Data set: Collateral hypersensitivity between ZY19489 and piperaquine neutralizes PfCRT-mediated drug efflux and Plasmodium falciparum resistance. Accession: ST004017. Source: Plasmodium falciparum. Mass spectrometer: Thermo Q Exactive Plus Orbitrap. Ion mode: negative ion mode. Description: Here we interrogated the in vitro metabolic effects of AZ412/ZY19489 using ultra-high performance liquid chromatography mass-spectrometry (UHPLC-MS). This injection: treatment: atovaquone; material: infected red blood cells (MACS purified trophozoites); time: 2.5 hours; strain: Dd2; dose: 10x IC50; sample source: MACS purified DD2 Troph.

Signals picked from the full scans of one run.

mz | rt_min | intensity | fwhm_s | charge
153.016 | 13.13 | 4.3e5 | 62 | -
257.039 | 13.13 | 3.3e5 | 9 | 1
152.019 | 13.13 | 3.1e5 | 63 | -
158.010 | 13.13 | 2.5e5 | 7 | -
201.033 | 13.13 | 2.2e5 | 7 | -
197.023 | 13.13 | 1.9e5 | 62 | -
274.962 | 13.13 | 1.8e5 | 7 | -
114.020 | 13.13 | 1.1e5 | 8 | -
289.050 | 13.13 | 1.0e5 | 6 | -
289.047 | 13.13 | 8.8e4 | 9 | -
288.050 | 13.13 | 8.3e4 | 8 | -
176.033 | 13.14 | 1.7e5 | 6 | -
154.015 | 13.14 | 8.7e4 | 9 | -
157.026 | 13.14 | 8.0e4 | 6 | -
346.126 | 13.15 | 3.5e5 | 6 | 1
549.105 | 13.15 | 9.7e4 | 5 | 1
189.077 | 13.16 | 1.3e5 | 15 | -
187.061 | 13.17 | 9.7e4 | 12 | -
147.030 | 13.22 | 3.0e5 | 8 | -
504.211 | 13.23 | 9.4e4 | 6 | 1
258.208 | 13.27 | 1.2e5 | 23 | 1
147.066 | 13.27 | 1.0e5 | 18 | -
202.109 | 13.27 | 9.7e4 | 19 | -
360.142 | 13.27 | 8.3e4 | 6 | -
385.017 | 13.27 | 7.9e4 | 5 | -
245.032 | 13.29 | 1.6e5 | 11 | -
246.028 | 13.30 | 6.7e5 | 11 | 1
291.032 | 13.30 | 1.2e5 | 9 | -
290.035 | 13.30 | 1.2e5 | 9 | -
218.140 | 13.32 | 6.7e5 | 4 | -
159.011 | 13.32 | 6.0e5 | 4 | 1
249.020 | 13.32 | 6.0e5 | 4 | 1
172.098 | 13.32 | 4.9e5 | 4 | -
289.018 | 13.35 | 2.8e5 | 4 | 1
159.011 | 13.36 | 6.6e5 | 7 | -
249.020 | 13.36 | 5.7e5 | 4 | -
161.006 | 13.36 | 4.5e5 | 5 | 1
248.024 | 13.36 | 4.4e5 | 8 | -
133.017 | 13.36 | 2.6e5 | 4 | -
181.013 | 13.36 | 2.2e5 | 7 | -
215.018 | 13.36 | 1.8e5 | 5 | 1
158.014 | 13.36 | 1.7e5 | 11 | -
411.127 | 13.37 | 1.0e5 | 6 | 1
132.998 | 13.37 | 9.6e4 | 7 | -
133.012 | 13.38 | 1.5e5 | 5 | -
133.031 | 13.38 | 7.9e4 | 4 | -
223.024 | 13.39 | 1.9e5 | 8 | -
160.010 | 13.39 | 1.1e5 | 10 | -
222.028 | 13.39 | 8.9e4 | 8 | -
203.018 | 13.40 | 3.5e5 | 11 | -
202.021 | 13.40 | 1.9e5 | 11 | -
289.038 | 13.40 | 1.6e5 | 4 | -
261.040 | 13.41 | 1.9e5 | 7 | -
129.019 | 13.41 | 1.1e5 | 6 | -
263.036 | 13.41 | 7.0e4 | 4 | -
260.044 | 13.42 | 1.5e5 | 6 | -
173.026 | 13.43 | 1.1e5 | 7 | -
928.213 | 13.43 | 8.1e4 | 6 | 1
302.100 | 13.43 | 7.7e4 | 7 | -
917.222 | 13.44 | 4.5e5 | 5 | 2
306.067 | 13.45 | 1.3e5 | 8 | 2
633.127 | 13.46 | 5.7e5 | 10 | 1
145.051 | 13.46 | 4.7e5 | 7 | 1
306.077 | 13.46 | 9.5e4 | 8 | -
928.714 | 13.46 | 7.6e4 | 6 | 2
112.041 | 13.47 | 1.8e5 | 11 | -
218.065 | 13.49 | 1.1e5 | 11 | -
554.124 | 13.51 | 6.7e5 | 6 | 1
228.197 | 13.51 | 3.5e5 | 26 | 1
117.056 | 13.51 | 3.0e5 | 25 | -
131.035 | 13.53 | 3.6e5 | 6 | 1
338.067 | 13.54 | 4.8e5 | 6 | 1
174.041 | 13.54 | 1.0e5 | 6 | -
145.087 | 13.55 | 5.7e5 | 40 | 1
154.087 | 13.55 | 3.2e5 | 22 | -
171.066 | 13.55 | 2.0e5 | 10 | 1
378.098 | 13.55 | 1.1e5 | 5 | 1
223.020 | 13.55 | 7.4e4 | 26 | -
275.089 | 13.57 | 4.3e5 | 6 | 1
354.062 | 13.57 | 2.8e5 | 6 | 1
259.130 | 13.58 | 3.3e5 | 6 | 1
417.200 | 13.58 | 1.8e5 | 6 | 1
474.185 | 13.58 | 1.1e5 | 6 | 1
231.062 | 13.60 | 2.9e5 | 6 | 1
245.078 | 13.60 | 1.3e5 | 6 | -
217.003 | 13.61 | 6.4e5 | 4 | -
188.057 | 13.61 | 4.2e5 | 5 | 1
219.087 | 13.63 | 2.3e5 | 34 | -
194.031 | 13.63 | 1.3e5 | 12 | -
218.104 | 13.63 | 9.7e4 | 10 | -
179.015 | 13.64 | 7.3e4 | 8 | -
245.034 | 13.64 | 7.0e4 | 23 | -
217.003 | 13.65 | 6.8e5 | 12 | -
112.986 | 13.65 | 3.1e5 | 10 | -
195.027 | 13.65 | 1.2e5 | 12 | -
188.093 | 13.65 | 1.1e5 | 11 | -
242.213 | 13.69 | 8.8e4 | 21 | -
130.023 | 13.69 | 8.5e4 | 7 | 1
161.046 | 13.72 | 4.4e5 | 9 | 1
259.025 | 13.72 | 1.3e5 | 6 | -
